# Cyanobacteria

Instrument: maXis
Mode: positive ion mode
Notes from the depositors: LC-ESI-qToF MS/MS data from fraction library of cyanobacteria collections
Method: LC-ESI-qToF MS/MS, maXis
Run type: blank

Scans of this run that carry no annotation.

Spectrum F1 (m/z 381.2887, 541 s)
(184.8980, 597)
(188.0968, 610)
(205.1657, 610)
(227.1346, 817)
(284.0272, 675)
(289.2093, 610)
(313.3530, 584)
(323.1943, 584)
(358.8899, 688)
(379.1907, 999)

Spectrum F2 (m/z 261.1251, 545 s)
(197.0775, 485)
(208.1181, 586)
(208.1440, 999)
(217.1514, 434)
(219.1531, 454)
(259.0775, 837)
(259.1181, 454)
(259.1657, 575)

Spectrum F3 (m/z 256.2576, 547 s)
(112.1101, 881)
(121.9927, 661)
(139.9919, 999)
(144.1022, 796)
(191.9954, 627)
(238.1925, 813)
(241.1440, 661)

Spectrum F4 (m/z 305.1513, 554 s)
(149.0242, 999)
(175.9624, 390)
(210.8430, 380)
(221.2617, 430)
(239.1794, 450)
(239.8662, 450)
(263.2262, 490)
(266.0947, 370)
(286.2858, 420)
(303.1002, 920)

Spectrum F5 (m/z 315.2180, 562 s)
(110.8912, 276)
(207.9430, 205)
(232.8842, 247)
(259.9431, 205)
(271.2682, 276)
(278.9224, 276)
(283.1695, 200)
(295.0562, 186)
(313.1595, 224)
(313.2086, 999)

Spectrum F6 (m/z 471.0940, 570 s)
(116.0523, 403)
(128.1422, 202)
(172.1148, 999)
(173.1206, 213)
(174.1135, 226)
(200.9517, 317)
(286.0385, 217)
(398.2128, 142)
(469.2905, 613)
(469.3813, 159)

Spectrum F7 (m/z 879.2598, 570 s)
(172.1154, 106)
(173.1184, 81)
(286.0340, 42)
(288.0298, 37)
(471.1043, 999)
(471.3125, 35)
(472.1089, 217)
(473.1031, 520)
(474.1078, 137)
(475.0977, 85)

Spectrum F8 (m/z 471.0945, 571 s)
(116.0517, 114)
(172.1151, 999)
(173.1183, 119)
(197.9784, 91)
(265.9594, 108)
(286.0332, 236)
(288.0338, 117)
(365.8421, 93)
(468.3751, 131)
(469.2921, 295)

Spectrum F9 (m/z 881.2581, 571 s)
(116.0533, 83)
(172.1170, 165)
(226.9463, 67)
(286.0369, 72)
(288.0313, 56)
(471.1056, 999)
(472.1072, 344)
(473.1026, 725)
(474.1068, 200)
(475.1021, 155)

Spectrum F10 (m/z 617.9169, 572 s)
(144.9254, 745)
(161.0829, 999)
(261.1802, 945)
(274.9454, 727)
(402.8011, 781)
(564.6193, 890)
(610.4265, 836)
(614.3298, 817)
(615.3398, 763)
(617.9259, 926)

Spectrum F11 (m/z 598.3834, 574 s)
(184.0979, 239)
(226.9488, 368)
(362.9336, 340)
(430.7648, 235)
(562.3762, 226)
(587.3998, 299)
(587.9160, 271)
(595.3764, 999)
(595.9163, 445)
(596.3857, 942)

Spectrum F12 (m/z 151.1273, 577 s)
(103.0503, 47)
(107.0810, 119)
(116.9701, 55)
(117.8369, 61)
(121.0863, 47)
(122.0975, 102)
(134.0964, 281)
(135.1036, 999)
(136.1078, 103)
(151.1303, 444)

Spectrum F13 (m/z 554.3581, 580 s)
(221.1403, 230)
(226.9511, 379)
(237.1310, 221)
(254.1395, 351)
(331.1968, 230)
(417.2287, 330)
(551.3563, 999)
(551.6340, 230)
(551.8846, 346)
(552.3636, 628)

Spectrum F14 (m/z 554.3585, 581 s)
(166.0867, 216)
(309.2018, 220)
(401.9662, 250)
(419.2571, 242)
(543.3844, 356)
(551.2384, 276)
(551.3049, 223)
(551.3536, 999)
(551.6255, 545)
(552.3544, 269)

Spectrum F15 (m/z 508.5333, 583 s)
(256.2672, 594)
(275.1036, 632)
(283.8197, 594)
(284.2974, 999)
(333.2027, 620)
(347.1609, 632)
(417.2386, 607)
(485.8441, 632)
(505.3317, 986)
(506.3660, 632)

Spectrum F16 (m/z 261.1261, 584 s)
(64.0934, 267)
(175.1503, 248)
(189.1301, 324)
(194.8740, 324)
(203.0903, 229)
(207.0172, 235)
(235.9190, 255)
(243.0608, 280)
(259.0868, 350)
(259.1151, 999)

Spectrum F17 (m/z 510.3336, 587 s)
(181.1745, 89)
(226.9525, 273)
(320.1711, 91)
(471.1183, 86)
(499.8575, 137)
(505.3047, 88)
(507.3256, 319)
(508.3185, 113)
(508.3723, 99)
(508.5460, 999)

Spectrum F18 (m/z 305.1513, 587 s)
(149.0292, 840)
(155.1521, 999)
(172.0952, 666)
(238.9083, 666)
(303.1068, 745)
(303.1511, 460)

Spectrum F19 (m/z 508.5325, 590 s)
(256.2590, 999)
(258.8659, 655)
(276.1572, 599)
(371.8802, 599)
(379.2270, 688)
(433.7602, 744)
(437.2238, 799)
(461.8033, 666)
(475.7809, 610)
(505.3330, 899)

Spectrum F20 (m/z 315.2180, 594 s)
(97.1064, 487)
(184.8902, 367)
(257.1977, 384)
(270.3089, 427)
(274.1440, 401)
(313.1703, 999)
(313.2100, 589)
(313.2498, 623)
(313.2760, 376)
(313.3253, 393)

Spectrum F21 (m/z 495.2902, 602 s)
(172.1081, 174)
(197.8910, 206)
(226.9543, 999)
(227.2033, 186)
(254.1454, 210)
(288.9225, 190)
(294.9360, 309)
(455.3083, 270)
(463.7679, 222)
(492.3038, 262)

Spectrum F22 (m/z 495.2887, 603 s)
(158.9639, 184)
(226.9494, 999)
(288.9247, 127)
(294.9425, 152)
(351.1317, 125)
(362.9259, 356)
(409.1876, 123)
(430.9098, 175)
(471.7867, 123)
(475.3248, 152)

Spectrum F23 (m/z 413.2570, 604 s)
(109.1015, 999)
(261.1378, 273)
(295.2815, 258)
(301.1452, 313)
(302.1432, 273)
(334.1691, 244)
(371.1654, 343)
(393.3773, 244)
(410.3036, 229)
(411.3336, 278)

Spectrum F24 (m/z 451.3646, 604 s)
(155.0677, 602)
(177.0909, 720)
(275.1758, 588)
(337.8499, 705)
(349.1842, 690)
(380.9301, 588)
(381.0699, 588)
(381.3031, 999)
(405.2321, 617)
(448.2025, 705)

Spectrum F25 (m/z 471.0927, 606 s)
(158.9681, 392)
(172.1164, 999)
(173.1151, 264)
(200.9480, 212)
(305.1295, 212)
(361.1938, 296)
(391.2263, 220)
(468.2529, 192)
(469.2827, 276)
(469.3948, 367)

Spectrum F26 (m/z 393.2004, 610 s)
(149.0214, 511)
(158.9617, 397)
(186.8950, 431)
(226.9502, 420)
(391.2113, 409)
(391.2628, 999)

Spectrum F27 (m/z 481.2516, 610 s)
(256.2725, 746)
(281.0035, 493)
(306.9011, 530)
(322.9337, 445)
(343.1306, 590)
(414.5068, 505)
(421.2191, 445)
(441.2999, 999)
(478.2280, 505)
(479.3253, 481)

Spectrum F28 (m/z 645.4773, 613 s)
(116.0720, 551)
(128.1459, 517)
(153.0053, 999)
(226.9473, 655)
(241.0695, 586)
(306.8956, 930)
(311.2884, 528)
(442.8680, 895)
(642.4174, 586)
(643.9539, 643)

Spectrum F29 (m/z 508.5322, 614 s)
(130.1655, 584)
(158.9628, 999)
(226.9476, 558)
(242.2419, 662)
(260.8934, 622)
(316.7934, 726)
(428.2815, 596)
(439.1510, 648)
(441.3153, 596)
(469.8091, 662)

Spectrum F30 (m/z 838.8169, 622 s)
(226.9521, 999)
(362.9229, 337)
(430.9094, 318)
(499.8996, 150)
(566.8900, 288)
(567.9051, 198)
(634.8806, 372)
(702.8626, 448)
(770.8414, 119)
(770.8742, 175)

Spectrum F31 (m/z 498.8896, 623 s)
(158.9674, 233)
(201.0535, 89)
(226.9514, 999)
(293.9157, 108)
(294.9389, 97)
(362.9240, 121)
(367.0609, 93)
(458.9516, 134)
(495.5659, 131)
(496.8298, 89)

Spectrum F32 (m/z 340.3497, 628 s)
(135.0005, 564)
(139.0843, 661)
(173.8724, 999)
(295.8701, 903)
(326.1814, 596)

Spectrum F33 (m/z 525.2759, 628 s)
(186.9005, 228)
(198.9031, 259)
(376.8589, 238)
(386.9001, 248)
(452.2988, 233)
(463.7727, 243)
(479.2904, 228)
(522.5928, 999)
(523.3607, 238)
(523.5999, 730)

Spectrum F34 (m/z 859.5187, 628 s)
(107.9662, 82)
(158.9589, 80)
(226.9527, 213)
(325.0681, 90)
(441.2969, 999)
(442.2985, 200)
(516.3332, 85)
(523.5943, 83)
(543.9938, 83)
(857.5313, 152)

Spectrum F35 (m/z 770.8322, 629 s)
(158.9646, 177)
(226.9503, 999)
(227.9532, 198)
(361.2008, 112)
(362.9221, 139)
(430.9117, 272)
(498.9032, 367)
(566.8859, 164)
(592.7994, 105)
(703.7988, 105)

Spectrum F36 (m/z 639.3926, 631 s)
(226.9550, 493)
(255.2302, 375)
(283.2614, 422)
(283.3122, 333)
(284.2658, 999)
(421.9306, 309)
(569.3258, 464)
(570.3110, 422)
(595.3663, 357)
(637.3750, 357)

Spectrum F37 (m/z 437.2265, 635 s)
(184.8933, 235)
(231.1026, 207)
(255.8783, 221)
(291.1726, 203)
(300.9595, 207)
(315.1530, 216)
(319.2112, 258)
(434.2561, 318)
(434.2870, 999)
(435.2852, 359)

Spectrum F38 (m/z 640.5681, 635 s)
(158.0212, 234)
(175.9627, 230)
(226.9522, 338)
(265.9685, 261)
(283.2629, 999)
(284.2738, 252)
(311.2893, 243)
(430.9107, 248)
(563.4521, 234)
(637.3716, 234)

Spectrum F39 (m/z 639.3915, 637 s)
(147.0411, 524)
(283.2638, 999)
(294.9297, 553)
(347.1757, 495)
(362.9278, 786)
(363.9203, 562)
(441.2798, 640)
(507.1305, 562)
(554.3100, 524)
(569.3162, 582)

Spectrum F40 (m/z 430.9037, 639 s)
(158.9638, 130)
(226.9524, 999)
(227.9559, 77)
(275.1597, 37)
(294.9398, 44)
(415.2625, 70)
(428.2374, 40)
(428.2784, 39)
(429.1631, 51)
(429.3178, 172)

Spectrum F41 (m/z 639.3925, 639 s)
(158.9685, 477)
(214.1530, 419)
(226.9492, 999)
(283.0825, 426)
(283.2658, 786)
(326.8866, 382)
(362.9243, 514)
(371.1518, 360)
(372.7331, 382)
(637.3865, 419)

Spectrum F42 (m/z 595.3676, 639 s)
(133.0813, 572)
(136.0524, 640)
(199.0886, 561)
(226.9591, 550)
(306.8960, 606)
(324.9393, 572)
(461.7697, 719)
(525.2851, 999)
(547.2791, 572)
(593.3703, 595)

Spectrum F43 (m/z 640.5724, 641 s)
(133.0929, 198)
(226.9517, 330)
(283.2628, 999)
(284.2671, 388)
(300.9648, 211)
(302.8638, 215)
(311.2964, 322)
(379.2974, 219)
(460.4708, 227)
(606.3912, 206)

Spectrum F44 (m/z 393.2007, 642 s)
(158.9629, 999)
(245.1032, 637)
(254.8918, 575)
(325.0698, 575)
(327.2354, 500)
(329.2365, 637)
(383.7321, 575)
(390.2658, 612)
(391.1850, 800)
(391.2614, 487)

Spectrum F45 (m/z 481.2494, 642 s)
(159.9656, 62)
(284.3024, 70)
(302.8634, 66)
(315.1791, 63)
(375.2961, 64)
(441.2974, 999)
(442.2992, 362)
(443.3076, 83)
(478.7853, 58)
(479.3066, 71)

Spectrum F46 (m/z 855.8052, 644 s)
(226.9523, 127)
(308.8847, 46)
(315.1519, 133)
(362.9279, 60)
(438.5028, 52)
(439.5099, 48)
(441.2963, 999)
(442.2997, 166)
(583.8853, 45)
(719.8475, 45)

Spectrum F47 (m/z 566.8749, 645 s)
(158.9653, 269)
(226.9516, 831)
(286.3098, 79)
(294.9399, 507)
(362.9284, 999)
(430.9156, 559)
(499.2905, 79)
(527.4638, 76)
(553.7159, 75)
(565.3358, 164)

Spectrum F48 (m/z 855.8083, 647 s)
(181.8825, 45)
(226.9514, 303)
(315.1559, 79)
(363.9237, 46)
(430.9033, 59)
(441.2964, 999)
(442.3011, 288)
(443.3022, 56)
(582.8463, 52)
(719.8396, 43)

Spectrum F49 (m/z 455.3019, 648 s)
(157.0044, 528)
(215.1268, 584)
(274.8329, 517)
(312.3360, 471)
(315.1574, 999)
(321.0087, 471)
(390.2742, 483)
(414.2236, 483)
(453.2296, 460)
(453.2822, 618)

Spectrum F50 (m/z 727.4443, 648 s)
(226.9522, 999)
(252.8713, 538)
(297.2377, 358)
(307.1489, 379)
(321.2441, 358)
(407.0213, 386)
(686.4303, 661)
(689.3922, 365)
(724.5003, 517)
(725.4530, 393)

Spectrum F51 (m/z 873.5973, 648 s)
(226.9505, 674)
(438.5073, 311)
(441.2962, 999)
(442.2947, 202)
(455.3126, 871)
(456.3133, 222)
(533.2560, 175)
(566.8915, 157)
(634.8676, 150)
(838.8409, 146)

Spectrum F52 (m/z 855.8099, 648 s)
(158.9615, 67)
(226.9506, 254)
(265.9583, 88)
(430.9165, 77)
(438.5024, 68)
(439.4995, 60)
(441.2955, 999)
(442.2992, 117)
(570.8682, 69)
(719.8498, 68)

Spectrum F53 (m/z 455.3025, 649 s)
(165.0141, 508)
(208.8254, 553)
(226.9537, 784)
(289.0879, 999)
(320.8655, 651)
(390.9632, 589)
(419.3109, 669)
(452.7953, 535)
(453.2074, 705)
(453.2889, 749)

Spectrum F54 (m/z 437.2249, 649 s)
(142.0932, 418)
(169.1944, 381)
(185.8956, 390)
(214.2553, 599)
(320.8659, 999)
(383.1095, 554)
(392.3535, 454)
(394.8131, 390)
(434.2934, 926)
(435.2787, 636)

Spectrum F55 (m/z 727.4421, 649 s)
(252.8735, 999)
(311.1981, 708)
(320.8560, 592)
(388.8641, 514)
(435.9152, 534)
(524.8238, 670)
(592.8099, 592)
(597.4034, 660)
(685.4423, 621)
(724.6434, 631)

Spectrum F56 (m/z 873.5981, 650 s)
(226.9523, 230)
(265.9554, 121)
(362.9319, 128)
(430.9157, 155)
(441.2986, 562)
(442.2986, 393)
(455.3149, 999)
(456.3188, 235)
(741.8755, 133)
(871.5625, 131)

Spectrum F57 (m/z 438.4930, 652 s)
(165.0139, 772)
(188.0751, 802)
(210.1125, 833)
(226.9549, 787)
(242.2809, 802)
(250.1516, 802)
(301.2174, 787)
(371.1600, 817)
(435.2924, 999)
(436.3041, 878)

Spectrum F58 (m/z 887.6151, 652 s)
(226.9527, 275)
(265.9649, 130)
(455.3129, 999)
(456.3130, 399)
(471.2836, 102)
(606.2875, 130)
(607.2798, 125)
(608.2867, 133)
(709.8313, 93)
(885.5839, 96)

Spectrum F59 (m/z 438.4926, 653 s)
(129.0534, 527)
(150.0245, 881)
(158.9642, 580)
(186.8872, 548)
(315.1639, 559)
(329.1973, 591)
(371.1609, 806)
(406.2265, 570)
(415.6753, 570)
(435.2863, 999)

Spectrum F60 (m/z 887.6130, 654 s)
(226.9482, 69)
(265.9637, 78)
(273.9991, 81)
(430.9098, 65)
(455.3143, 999)
(456.3170, 427)
(606.2834, 68)
(607.2825, 115)
(613.9174, 67)
(885.5677, 65)

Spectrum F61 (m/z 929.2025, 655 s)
(226.9503, 999)
(281.0529, 312)
(300.0615, 202)
(320.8699, 181)
(325.9986, 195)
(346.9720, 181)
(403.2003, 230)
(430.9099, 230)
(796.7678, 220)
(912.3076, 188)

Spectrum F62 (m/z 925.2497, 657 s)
(158.9613, 351)
(223.0708, 281)
(226.9519, 976)
(243.9510, 285)
(299.0608, 413)
(355.0734, 729)
(371.1021, 868)
(430.9076, 359)
(787.8315, 285)
(922.0112, 999)

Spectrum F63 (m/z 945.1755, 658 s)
(197.9727, 556)
(201.9575, 369)
(226.9496, 999)
(265.9616, 530)
(362.9308, 536)
(455.3157, 375)
(498.9106, 489)
(511.2906, 369)
(673.8817, 469)
(706.6589, 395)

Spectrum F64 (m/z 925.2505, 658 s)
(226.9527, 550)
(299.0596, 481)
(341.0180, 461)
(355.0691, 506)
(357.0633, 408)
(371.0999, 999)
(372.1047, 746)
(445.1169, 408)
(922.0121, 999)
(923.0210, 408)

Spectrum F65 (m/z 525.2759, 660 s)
(108.0853, 323)
(184.8886, 338)
(188.1078, 318)
(289.1957, 318)
(455.3113, 926)
(456.3166, 480)
(522.3088, 357)
(522.5963, 818)
(523.2749, 323)
(523.6061, 999)

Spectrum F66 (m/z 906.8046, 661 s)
(226.9492, 999)
(227.9534, 145)
(362.9261, 346)
(430.9102, 226)
(460.2179, 137)
(520.2526, 238)
(634.8788, 226)
(770.8508, 235)
(903.5571, 270)
(904.5616, 296)

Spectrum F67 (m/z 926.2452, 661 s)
(226.9501, 523)
(281.0525, 528)
(285.0110, 554)
(355.0697, 999)
(356.0677, 493)
(359.0282, 463)
(371.1016, 675)
(373.0912, 450)
(429.0890, 510)
(445.1174, 735)

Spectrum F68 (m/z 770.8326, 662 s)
(158.9645, 501)
(226.9534, 999)
(294.9336, 245)
(362.9261, 501)
(430.9141, 449)
(498.8991, 416)
(566.8859, 379)
(634.8770, 371)
(702.8644, 658)
(706.6301, 843)

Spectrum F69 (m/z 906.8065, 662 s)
(226.9511, 999)
(270.9728, 150)
(294.9403, 270)
(430.9034, 227)
(498.8965, 180)
(634.8811, 172)
(702.8708, 191)
(770.8649, 203)
(903.5672, 328)
(904.5575, 276)

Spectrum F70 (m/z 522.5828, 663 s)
(184.8903, 913)
(270.3201, 999)
(320.8568, 784)
(388.8639, 849)
(455.3082, 924)
(456.3180, 902)
(457.3235, 677)
(467.2245, 688)
(503.2932, 655)
(520.3217, 816)

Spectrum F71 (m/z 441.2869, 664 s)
(214.2520, 214)
(315.1597, 299)
(317.3395, 206)
(332.2188, 206)
(371.1627, 243)
(372.9981, 239)
(438.2372, 388)
(438.5018, 999)
(439.2439, 518)
(439.5075, 591)

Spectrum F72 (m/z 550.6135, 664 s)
(60.9029, 455)
(122.0960, 602)
(140.0743, 360)
(155.0704, 448)
(254.2837, 441)
(282.3220, 485)
(298.3468, 404)
(465.5190, 411)
(481.2604, 999)
(548.3484, 426)

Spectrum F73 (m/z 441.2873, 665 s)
(189.0071, 245)
(254.1429, 216)
(304.0495, 269)
(304.9732, 226)
(306.1525, 303)
(306.8981, 250)
(438.2375, 480)
(438.5070, 682)
(439.2432, 447)
(439.5067, 999)

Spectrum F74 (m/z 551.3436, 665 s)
(130.1601, 108)
(203.9024, 124)
(226.9545, 120)
(254.2984, 122)
(282.2864, 104)
(480.9920, 112)
(481.2638, 263)
(547.8495, 161)
(549.3303, 116)
(551.3514, 999)

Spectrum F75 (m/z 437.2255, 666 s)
(233.1821, 420)
(252.8800, 663)
(253.8764, 420)
(320.8649, 635)
(369.1457, 476)
(371.1630, 532)
(372.1751, 439)
(421.1625, 448)
(434.2898, 999)
(435.2853, 504)

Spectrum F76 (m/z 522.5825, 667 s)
(184.8899, 978)
(226.2599, 514)
(271.3241, 545)
(298.3472, 736)
(320.8616, 504)
(320.9020, 535)
(386.1807, 525)
(395.2874, 494)
(455.3121, 999)
(520.5692, 666)

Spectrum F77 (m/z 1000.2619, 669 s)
(226.9514, 601)
(281.0484, 554)
(299.0580, 601)
(355.0695, 757)
(362.9264, 640)
(371.1019, 593)
(372.1156, 710)
(429.0880, 780)
(430.9203, 804)
(447.9071, 999)

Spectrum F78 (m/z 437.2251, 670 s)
(129.9934, 530)
(167.0064, 408)
(184.8883, 712)
(184.9823, 530)
(214.2523, 399)
(353.2915, 443)
(407.2227, 504)
(434.2889, 990)
(435.2256, 391)
(435.2859, 999)

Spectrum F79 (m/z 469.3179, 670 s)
(200.9465, 769)
(238.1375, 593)
(245.0726, 615)
(246.0986, 604)
(262.9716, 560)
(265.9583, 999)
(329.1733, 878)
(336.9297, 527)
(424.7769, 681)
(467.3054, 593)

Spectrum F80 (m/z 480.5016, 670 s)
(226.9462, 227)
(256.2636, 342)
(257.2691, 211)
(316.1713, 236)
(441.2982, 999)
(441.3391, 188)
(442.3008, 351)
(477.5062, 284)
(478.5134, 326)
(478.7776, 214)

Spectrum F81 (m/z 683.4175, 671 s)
(251.2358, 766)
(264.2670, 753)
(296.2064, 945)
(310.2053, 794)
(311.3103, 712)
(321.8620, 862)
(331.1855, 712)
(378.9606, 808)
(573.6160, 876)
(596.4066, 999)

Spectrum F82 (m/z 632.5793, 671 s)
(158.9665, 508)
(226.9514, 964)
(290.9790, 178)
(295.9735, 171)
(301.7256, 197)
(336.9370, 191)
(362.9254, 999)
(398.1694, 178)
(430.9137, 666)
(630.6074, 175)

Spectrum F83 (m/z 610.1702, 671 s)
(147.0669, 90)
(221.0860, 128)
(239.0949, 110)
(267.0002, 133)
(281.0511, 155)
(285.0104, 186)
(299.0620, 153)
(355.0708, 999)
(356.0715, 339)
(357.0704, 198)

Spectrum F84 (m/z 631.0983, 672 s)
(123.1054, 191)
(158.9673, 501)
(226.9488, 999)
(327.9025, 217)
(362.9249, 752)
(369.0504, 247)
(414.7874, 191)
(427.8586, 191)
(430.9130, 576)
(583.7843, 198)

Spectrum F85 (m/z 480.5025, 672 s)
(97.0751, 236)
(185.8956, 208)
(228.2363, 371)
(256.2622, 424)
(441.3005, 999)
(442.3033, 308)
(473.3971, 212)
(475.2439, 200)
(477.5133, 767)
(478.5158, 583)

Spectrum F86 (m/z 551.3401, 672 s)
(122.0962, 999)
(254.2854, 919)
(268.3136, 689)
(298.3483, 861)
(413.1273, 609)
(425.2118, 735)
(481.2601, 849)
(482.2600, 827)
(519.8450, 689)
(548.3610, 838)

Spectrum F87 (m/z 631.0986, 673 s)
(158.9648, 406)
(226.9500, 925)
(265.9610, 335)
(362.9248, 910)
(430.9142, 999)
(498.9033, 362)
(528.5515, 178)
(598.8820, 219)
(628.2001, 255)
(629.4024, 213)

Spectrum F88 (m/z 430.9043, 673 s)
(150.0317, 76)
(158.9631, 198)
(226.9510, 999)
(252.8784, 68)
(311.2967, 233)
(320.8661, 65)
(427.2367, 85)
(429.1832, 121)
(429.2414, 158)
(429.3201, 207)

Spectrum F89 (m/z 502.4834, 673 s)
(129.9886, 342)
(226.9497, 710)
(227.9533, 568)
(359.2070, 252)
(368.0871, 268)
(434.3038, 263)
(437.2336, 999)
(457.2391, 263)
(500.5220, 657)
(500.8326, 284)

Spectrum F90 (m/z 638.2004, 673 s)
(129.9887, 354)
(158.9660, 477)
(226.9508, 937)
(227.9501, 387)
(362.9279, 674)
(430.9150, 707)
(498.8793, 438)
(569.3093, 578)
(635.1091, 999)
(635.4521, 606)

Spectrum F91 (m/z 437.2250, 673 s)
(184.8897, 585)
(199.1083, 548)
(216.8378, 683)
(240.1653, 683)
(300.9721, 902)
(348.1850, 585)
(374.2800, 536)
(434.2879, 999)
(435.1669, 853)
(435.2232, 536)

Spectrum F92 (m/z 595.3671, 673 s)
(226.9535, 462)
(239.0994, 376)
(281.0604, 328)
(303.0403, 382)
(355.0663, 338)
(357.0657, 408)
(397.2084, 333)
(525.2950, 999)
(526.2957, 349)
(593.3646, 376)

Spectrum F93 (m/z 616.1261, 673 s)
(221.0817, 301)
(268.0014, 343)
(287.0081, 301)
(300.0581, 271)
(355.0703, 388)
(357.0676, 710)
(358.0688, 462)
(613.1829, 999)
(613.3420, 318)
(614.1789, 687)

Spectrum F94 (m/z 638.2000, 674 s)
(158.9634, 265)
(226.9494, 945)
(265.9642, 271)
(283.2614, 447)
(294.9370, 238)
(362.9253, 999)
(430.9131, 761)
(569.3068, 439)
(635.1105, 590)
(636.1141, 847)

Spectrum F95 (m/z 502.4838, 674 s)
(151.9636, 315)
(158.9663, 321)
(226.9510, 958)
(228.9831, 315)
(375.1229, 327)
(390.8515, 357)
(437.2367, 482)
(459.2073, 523)
(499.2928, 363)
(500.5197, 999)

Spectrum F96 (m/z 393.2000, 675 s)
(90.9796, 408)
(158.9608, 541)
(226.9508, 999)
(257.1496, 325)
(260.9549, 333)
(293.1314, 341)
(317.1660, 416)
(327.9957, 441)
(391.1736, 441)
(391.2670, 333)

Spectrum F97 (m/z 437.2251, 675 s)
(165.0138, 515)
(175.0292, 569)
(184.8856, 462)
(226.9549, 537)
(240.1561, 462)
(298.9764, 462)
(351.1025, 473)
(371.1625, 827)
(434.2921, 999)
(435.2794, 526)

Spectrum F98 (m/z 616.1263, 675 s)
(150.0468, 210)
(223.0862, 203)
(301.0575, 322)
(356.0716, 424)
(357.0669, 744)
(358.0678, 482)
(613.1824, 999)
(613.3359, 260)
(614.1815, 828)
(614.3420, 204)

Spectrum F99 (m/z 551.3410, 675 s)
(184.1062, 600)
(254.2839, 776)
(255.2861, 635)
(282.3161, 600)
(364.1878, 646)
(379.9197, 564)
(481.2599, 764)
(482.2587, 576)
(517.3381, 588)
(549.3449, 999)

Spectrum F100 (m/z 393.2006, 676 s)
(158.9662, 634)
(175.0398, 470)
(226.9491, 682)
(261.1094, 423)
(313.7201, 658)
(350.8455, 423)
(389.9955, 505)
(390.2686, 505)
(391.1594, 999)
(391.2805, 458)

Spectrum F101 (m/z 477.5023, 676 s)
(228.2355, 311)
(242.2859, 365)
(254.2864, 479)
(256.2630, 999)
(284.2993, 269)
(389.2648, 299)
(410.7521, 299)
(474.3451, 329)
(475.3023, 347)
(475.3478, 664)

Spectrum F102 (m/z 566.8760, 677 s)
(158.9642, 335)
(205.1288, 105)
(226.9525, 760)
(282.3161, 114)
(294.9382, 462)
(362.9272, 999)
(363.9245, 116)
(430.9174, 501)
(565.3364, 113)
(565.3702, 129)

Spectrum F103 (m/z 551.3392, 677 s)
(136.1383, 408)
(226.2688, 488)
(254.2823, 680)
(282.3218, 511)
(298.3492, 432)
(430.9116, 472)
(481.2607, 999)
(543.3911, 607)
(548.3357, 432)
(549.3422, 455)

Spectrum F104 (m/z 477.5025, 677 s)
(123.8571, 327)
(152.1427, 350)
(172.1163, 298)
(203.0676, 362)
(226.2688, 339)
(228.2313, 707)
(256.2601, 999)
(270.9746, 502)
(284.2892, 444)
(475.8077, 339)

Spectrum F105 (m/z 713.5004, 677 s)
(77.0306, 369)
(187.0953, 309)
(226.9522, 999)
(242.0038, 375)
(283.2599, 297)
(371.1633, 297)
(430.9217, 529)
(473.3059, 303)
(628.5392, 369)
(711.4282, 500)

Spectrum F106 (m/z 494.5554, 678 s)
(158.9630, 425)
(226.9526, 999)
(227.0863, 266)
(265.1800, 255)
(294.9449, 340)
(362.9293, 654)
(455.3120, 547)
(465.8049, 308)
(491.2901, 303)
(492.3578, 330)

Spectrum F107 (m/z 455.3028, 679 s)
(158.0560, 539)
(189.0096, 471)
(296.3292, 528)
(315.1490, 831)
(393.3231, 483)
(419.7626, 584)
(452.5169, 629)
(453.2221, 674)
(453.2811, 999)
(453.7775, 573)

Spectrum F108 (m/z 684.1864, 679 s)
(158.9656, 677)
(221.0831, 699)
(239.0972, 655)
(285.0127, 500)
(299.0642, 561)
(341.0211, 705)
(355.0714, 550)
(359.0247, 999)
(429.0856, 827)
(615.3328, 488)

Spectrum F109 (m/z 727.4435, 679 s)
(122.0982, 520)
(158.9677, 577)
(226.9506, 439)
(377.2380, 414)
(497.4302, 479)
(529.0136, 487)
(660.8250, 439)
(685.4313, 999)
(686.4354, 942)
(725.5757, 479)

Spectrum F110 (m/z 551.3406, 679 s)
(122.0960, 870)
(199.0970, 757)
(282.2861, 838)
(331.8852, 757)
(389.1506, 789)
(415.0787, 870)
(441.2950, 773)
(465.2443, 950)
(548.2496, 805)
(548.5200, 999)

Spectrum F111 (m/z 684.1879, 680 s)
(221.0831, 498)
(239.0923, 553)
(299.0626, 540)
(341.0149, 584)
(355.0703, 536)
(359.0266, 802)
(429.0895, 999)
(430.0884, 657)
(431.0832, 432)
(432.0889, 550)

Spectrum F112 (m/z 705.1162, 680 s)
(158.9650, 334)
(226.9526, 999)
(228.9543, 169)
(294.9368, 131)
(362.9252, 360)
(430.9152, 705)
(431.9474, 133)
(495.2547, 123)
(498.8969, 161)
(702.7010, 243)

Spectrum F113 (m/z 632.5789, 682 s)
(66.0292, 114)
(158.9668, 167)
(226.9510, 651)
(362.9256, 999)
(363.9348, 126)
(417.1365, 128)
(430.9137, 514)
(430.9960, 126)
(498.9074, 199)
(546.8335, 144)

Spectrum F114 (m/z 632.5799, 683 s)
(129.9909, 142)
(150.1267, 221)
(158.9637, 244)
(226.9507, 999)
(243.1785, 165)
(247.1640, 153)
(362.9271, 534)
(430.9138, 526)
(498.9013, 483)
(566.8858, 132)

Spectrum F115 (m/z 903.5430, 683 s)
(226.9509, 999)
(362.9271, 370)
(430.9094, 221)
(515.2471, 164)
(520.2419, 317)
(566.8804, 350)
(575.2623, 197)
(634.9001, 255)
(770.8432, 186)
(871.5670, 168)

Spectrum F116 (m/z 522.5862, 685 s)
(254.2837, 242)
(270.3139, 396)
(292.9647, 242)
(329.1936, 242)
(420.8931, 273)
(441.3005, 366)
(455.3123, 319)
(480.5148, 999)
(490.4788, 257)
(520.5677, 366)

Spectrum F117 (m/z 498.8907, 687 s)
(158.9648, 143)
(189.0182, 65)
(226.9516, 999)
(227.9518, 78)
(294.9383, 123)
(333.1136, 91)
(362.9300, 256)
(434.2838, 83)
(455.3147, 99)
(456.3145, 63)

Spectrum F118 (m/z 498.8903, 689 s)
(158.9629, 634)
(226.9530, 999)
(294.9373, 183)
(362.9263, 347)
(430.9134, 285)
(455.3128, 245)
(457.1247, 159)
(458.9629, 140)
(496.5598, 177)
(497.3568, 150)
